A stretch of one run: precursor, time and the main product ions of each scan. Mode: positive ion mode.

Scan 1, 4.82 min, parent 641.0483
INTENSE: 624.3173
MODERATE: 509.1826,511.1884,512.1912,567.2515,568.2538,621.3066,623.3132
FAINT: 223.0503,279.1129,453.1208,455.1265,510.1850

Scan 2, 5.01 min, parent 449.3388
INTENSE: 59.0622,149.0227,391.2833,413.2635
MODERATE: 167.0331,191.0692,209.0777,279.1583,436.3405,449.3382
FAINT: 275.1615,301.1409,419.3105,436.2569

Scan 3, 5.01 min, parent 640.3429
INTENSE: 621.3090,623.3162
MODERATE: 223.0513,271.2067,279.1138,391.2831,413.2660,453.1249,478.3888,509.1851,511.1911,565.2460,640.3398
FAINT: 215.1426,279.1611,335.1754,433.1573,436.3410,449.3354,510.1872,567.2498,622.3187

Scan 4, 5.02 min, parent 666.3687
INTENSE: 621.3076,643.2898,666.3665
MODERATE: 509.1823,565.2461,623.3137
FAINT: 413.2637

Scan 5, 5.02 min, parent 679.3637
INTENSE: 621.3075,643.2900,666.3659,679.3605
MODERATE: 59.0624,509.1827,565.2470,623.3137
FAINT: 335.1757,433.1511,453.1241,511.1890,640.3389

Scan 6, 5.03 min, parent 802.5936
INTENSE: 184.0721,621.3073,666.3655,679.3597,708.4096,784.5806,802.5882
MODERATE: 643.2893
FAINT: 509.1819,565.2441,623.3138

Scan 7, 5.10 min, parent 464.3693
INTENSE: 74.1021,149.0211,383.3309,464.3762
MODERATE: 74.0958,82.1123,123.0934,275.1507
FAINT: 71.0876,167.0271

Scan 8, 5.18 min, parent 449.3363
INTENSE: 59.0619,149.0221,413.2642,436.3424
MODERATE: 167.0329,279.1633,301.1378,391.2843,417.1553,449.3369
FAINT: 189.0138,209.0742

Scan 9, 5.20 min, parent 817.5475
INTENSE: 514.4565,638.4490,697.5224,806.5598
MODERATE: 219.1726,747.4924,817.5488
FAINT: 184.0716,413.2679,623.4936,632.3273,688.3906,788.5687

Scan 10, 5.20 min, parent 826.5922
INTENSE: 184.0722,514.4569,638.4490,697.5234,806.5664,808.5839,826.5881
MODERATE: 219.1725,632.3322,688.3973,747.4893,817.5546
FAINT: 413.2678,436.3409,564.3396,576.2707,623.4924,643.5183,744.4579,757.5309,767.5021,782.5172

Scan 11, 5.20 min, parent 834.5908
INTENSE: 184.0720,697.5234,808.5787,826.5856,834.5900
MODERATE: 492.4723,514.4591,638.4483,688.3944,767.5117,806.5624,816.5862,817.5541
FAINT: 219.1724,236.2383,436.3384,510.4820,632.3316,643.5163,747.4862,788.5619,817.5978

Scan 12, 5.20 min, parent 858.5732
INTENSE: 638.4515,697.5208,806.5629,808.5798,816.5849,826.5846,834.5927,858.5657
MODERATE: 59.0617,184.0716,236.2367,492.4757,510.4778,514.4562,747.4941,767.5037,817.5470
FAINT: 632.3214,651.5256,688.3964,774.5106,775.4743

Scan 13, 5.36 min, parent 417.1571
INTENSE: 149.0224,340.3562,391.2845,413.2672
MODERATE: 167.0334,191.0689,209.0801,279.1588,301.1409,417.1598
FAINT: 147.1149,223.0523,229.0033,361.0934

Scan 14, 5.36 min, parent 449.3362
INTENSE: 59.0620,149.0234,391.2843,413.2643
MODERATE: 167.0334,191.0692,209.0789,279.1600,301.1375,340.3550,417.1567,449.3375
FAINT: 147.1167,184.0780,361.1007

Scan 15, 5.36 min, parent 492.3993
INTENSE: 149.0223,391.2802,413.2648
MODERATE: 102.1282,167.0327,191.0707,209.0794,279.1579,340.3536,417.1548,449.3364,492.3989
FAINT: 301.1421,305.0462,340.3725,363.1646,363.1858,411.9566,417.1829,419.2474,429.3746

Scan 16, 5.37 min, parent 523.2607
INTENSE: 159.0790,391.2823,413.2651,523.2534
MODERATE: 131.0485,131.0864,149.0225,167.0316,191.0681,209.0800,279.1559,301.1349,340.3519,363.1700,417.1628,419.2354,449.3311,449.3545,475.3027,492.3912,492.4054,492.4635

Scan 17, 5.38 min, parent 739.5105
INTENSE: 653.4384,670.4639,739.5129
MODERATE: 413.2652,523.2597,680.4390
FAINT: 119.0852,385.2939,391.2836,417.1584,449.3360,519.3630

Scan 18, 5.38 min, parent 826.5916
INTENSE: 184.0728,808.5838,826.5926
MODERATE: 653.4398,670.4627,739.5131
FAINT: 680.4388

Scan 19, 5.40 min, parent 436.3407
INTENSE: 149.0220,352.3552,388.3512,391.2844
MODERATE: 147.0685,167.0315,167.0676,279.1613,431.3523,436.3372
FAINT: 57.0705,71.0867,113.1320,137.0615,166.0899,191.0685,261.1522,371.3208

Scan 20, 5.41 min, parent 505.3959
INTENSE: 149.0226,352.3538,436.3371
MODERATE: 59.0616,167.0320,167.0683,388.3492,391.2818,431.3513,431.3719
FAINT: 149.0452,151.0715,167.0863,191.0704,209.0767,261.1715,279.1556,353.3326,388.3732,391.3187,431.4650,436.3821

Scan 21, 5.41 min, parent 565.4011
INTENSE: 149.0225,352.3546,391.2829,436.3401
MODERATE: 119.0873,133.0650,151.0706,167.0316,167.0657,279.1551,388.3542,431.3495,505.3733,565.3939
FAINT: 171.1120,191.0659,215.1392,217.1197,318.1938,388.3398,431.3718,436.3718

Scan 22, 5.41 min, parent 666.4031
INTENSE: 149.0223,352.3564,388.3516,391.2813,431.3484,436.3413,621.3445
MODERATE: 133.0655,167.0344,167.0689,191.0673,203.1437,209.0797,279.1613,363.2728,565.4056,621.2955,649.3476
FAINT: 239.0791,388.2021,436.3688,565.3795

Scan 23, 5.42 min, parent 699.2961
INTENSE: 119.0846,184.0721,621.3435,678.5052
MODERATE: 120.0892,352.3585,391.2802,436.3427,649.3508,654.4437,666.3684,666.4062
FAINT: 135.0812,388.3515,415.1783,431.3465,431.3637,505.4085,520.3635,565.2503,640.4698,653.4513

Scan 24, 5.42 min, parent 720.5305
INTENSE: 621.3436,678.5050,699.5013
MODERATE: 184.0725,352.3559,391.2848,654.4421,666.3848
FAINT: 119.0851,185.0764,385.2999,431.3469,436.3364,520.3788,565.3996,640.4651,653.4374

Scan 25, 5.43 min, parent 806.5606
INTENSE: 184.0726,678.5046,699.5026,758.5648,766.5731,784.5802,806.5562
MODERATE: 436.3387,621.3414,654.4415,666.3689,724.5385,747.4968
FAINT: 352.3585,431.3535,518.5046,623.5109,640.4615,654.4805,661.4561,665.4662,723.5397

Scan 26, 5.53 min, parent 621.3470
INTENSE: 469.3631
MODERATE: 429.3721,447.3477,492.4387,621.3449
FAINT: 492.4098

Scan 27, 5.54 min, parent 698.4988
INTENSE: 184.0728,689.5569
MODERATE: 653.4374,675.5406,698.5001
FAINT: 119.0844,469.3661,621.3404,670.4664

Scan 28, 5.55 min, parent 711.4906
INTENSE: 689.5570,698.4966
MODERATE: 184.0721,528.4734,652.4652,653.4419,675.5403
FAINT: 59.0632,469.3607,621.3489,670.4703,675.4247

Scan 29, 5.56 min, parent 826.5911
INTENSE: 184.0726,219.1741,801.5497,808.5829,826.5920
MODERATE: 711.5399,784.5206
FAINT: 689.5583,754.5348,776.2299

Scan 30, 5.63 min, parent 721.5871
INTENSE: 184.0724,704.5182,719.5652,721.5775
MODERATE: 383.3315
FAINT: 185.0770,366.3718

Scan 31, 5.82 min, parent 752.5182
INTENSE: 730.5351,752.5183
MODERATE: 184.0723,569.4510,693.4437
FAINT: 146.9807,547.4705,750.1140

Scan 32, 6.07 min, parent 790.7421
INTENSE: 768.5527
MODERATE: 184.0724,369.3506,404.3879
FAINT: 607.4687,731.4602,782.5681

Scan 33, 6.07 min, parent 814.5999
INTENSE: 184.0722,369.3506,756.5526,768.5497,790.5359,814.6056
MODERATE: 404.3876,607.4709,731.4602,782.5661,796.6119
FAINT: 703.5714,751.5781

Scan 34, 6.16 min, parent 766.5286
INTENSE: 744.5513,766.5342
MODERATE: 184.0724,707.4600
FAINT: 583.4661

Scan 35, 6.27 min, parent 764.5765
INTENSE: 579.5331,623.5021,717.5885
MODERATE: 184.0728

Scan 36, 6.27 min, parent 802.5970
INTENSE: 184.0721,579.5312,623.5008,764.5296,802.5903
MODERATE: 782.5630
FAINT: 717.5897

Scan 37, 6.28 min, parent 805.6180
INTENSE: 184.0724,764.5278,782.5656,802.5920,805.6113
MODERATE: 579.5328,622.4851,623.5014,746.4794
FAINT: 621.4842,744.5478,745.4714,769.4741,783.5665

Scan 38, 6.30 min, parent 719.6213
INTENSE: 184.0725,185.0752,579.5313
MODERATE: 186.0764
FAINT: 369.3493,701.5834,717.2865

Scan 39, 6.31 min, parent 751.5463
INTENSE: 184.0720,732.5483
MODERATE: 579.5296

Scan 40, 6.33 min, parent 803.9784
INTENSE: 184.0719,782.5612
MODERATE: 621.4802,783.5678
FAINT: 124.9987,496.3352,745.4718

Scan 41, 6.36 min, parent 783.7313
INTENSE: 184.0718,185.0744
MODERATE: 124.9991,781.0591
FAINT: 86.0971,184.9592,497.3394

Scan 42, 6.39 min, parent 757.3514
INTENSE: 184.0719
MODERATE: 755.6014
FAINT: 185.0750

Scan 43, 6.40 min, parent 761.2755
INTENSE: 184.0728,185.0754
MODERATE: 186.0768,756.5498,757.5530,758.5656
FAINT: 124.9989,187.0797,759.1413

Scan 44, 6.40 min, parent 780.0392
INTENSE: 184.0722,758.5660,759.5690,760.5720,761.5756
MODERATE: 185.0755,597.4816,721.4745
FAINT: 186.0768,575.5005

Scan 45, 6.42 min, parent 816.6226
INTENSE: 184.0722,758.5666,784.5740
MODERATE: 185.0752,816.6122
FAINT: 186.0767

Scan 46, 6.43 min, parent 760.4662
INTENSE: 184.0720,185.0750
MODERATE: 186.0767,758.1389
FAINT: 124.9991

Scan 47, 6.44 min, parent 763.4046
INTENSE: 184.0724,185.0745,186.0768,760.5734,761.5771
MODERATE: 187.0793,760.1404
FAINT: 188.0809

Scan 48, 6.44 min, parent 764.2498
INTENSE: 579.5320,623.5012,762.5777
MODERATE: 184.0722,760.5742
FAINT: 185.0761,186.0767,761.5712

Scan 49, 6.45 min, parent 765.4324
INTENSE: 579.5322,580.5356,623.5005,624.5029,762.5771,763.5843
MODERATE: 184.0730,760.5723,761.5835
FAINT: 185.0761

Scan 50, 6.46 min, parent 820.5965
INTENSE: 184.0723,785.5839
FAINT: 185.0757,784.5778

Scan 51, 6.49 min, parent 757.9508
INTENSE: 184.0728
MODERATE: 756.1409
FAINT: 124.9994,184.9599,496.3378,575.4988,743.5999

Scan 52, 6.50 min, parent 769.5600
INTENSE: 184.0728,758.5674
MODERATE: 580.5359,759.5695
FAINT: 597.4829,721.4742

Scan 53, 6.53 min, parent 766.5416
INTENSE: 184.0726,625.5173,758.5670,766.5504
MODERATE: 339.2882
FAINT: 581.5370

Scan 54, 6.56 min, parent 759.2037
INTENSE: 184.0727,185.0751
MODERATE: 124.9995,184.9602,757.1396
FAINT: 86.0973,184.8498,496.3376,497.3416,756.1388

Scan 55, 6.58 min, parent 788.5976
INTENSE: 184.0727,784.5817,788.5958
MODERATE: 185.0753,186.0763
FAINT: 124.9995,187.0802,758.5698

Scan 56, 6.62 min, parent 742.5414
INTENSE: 601.5170,742.5425
MODERATE: 184.0726,731.6027

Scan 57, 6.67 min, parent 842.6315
INTENSE: 184.0726,784.5825,808.5828
MODERATE: 842.6337

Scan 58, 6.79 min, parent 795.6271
INTENSE: 184.0722,742.5699
MODERATE: 185.0751,736.4915,784.5807
FAINT: 186.0766,502.3254,601.5156,612.5006,785.5875,793.0551

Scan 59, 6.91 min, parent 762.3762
INTENSE: 184.0725,185.0754
MODERATE: 186.0768,744.5856,760.1403

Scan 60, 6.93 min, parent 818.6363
INTENSE: 184.0724,760.5819,783.6281
FAINT: 600.4980,724.4929,783.5546

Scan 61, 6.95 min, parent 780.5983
INTENSE: 184.0724,758.5671
FAINT: 721.4768,757.6171,760.5807

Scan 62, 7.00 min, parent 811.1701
INTENSE: 184.0728
MODERATE: 124.9996,185.0753,809.0033
FAINT: 86.0973,184.9600,792.5826,808.0001

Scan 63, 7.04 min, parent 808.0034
INTENSE: 184.0722,770.6013,787.6005
MODERATE: 625.5132,629.5373,749.5061,786.5974,788.6053
FAINT: 185.0747

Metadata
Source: Homo sapiens
Study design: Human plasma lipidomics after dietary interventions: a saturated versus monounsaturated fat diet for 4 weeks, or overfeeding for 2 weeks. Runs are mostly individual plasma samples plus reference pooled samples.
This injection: material: plasma
Dataset: Metabolomics Workbench ST000668 - GNPS - Diet manipulation on the lipidome
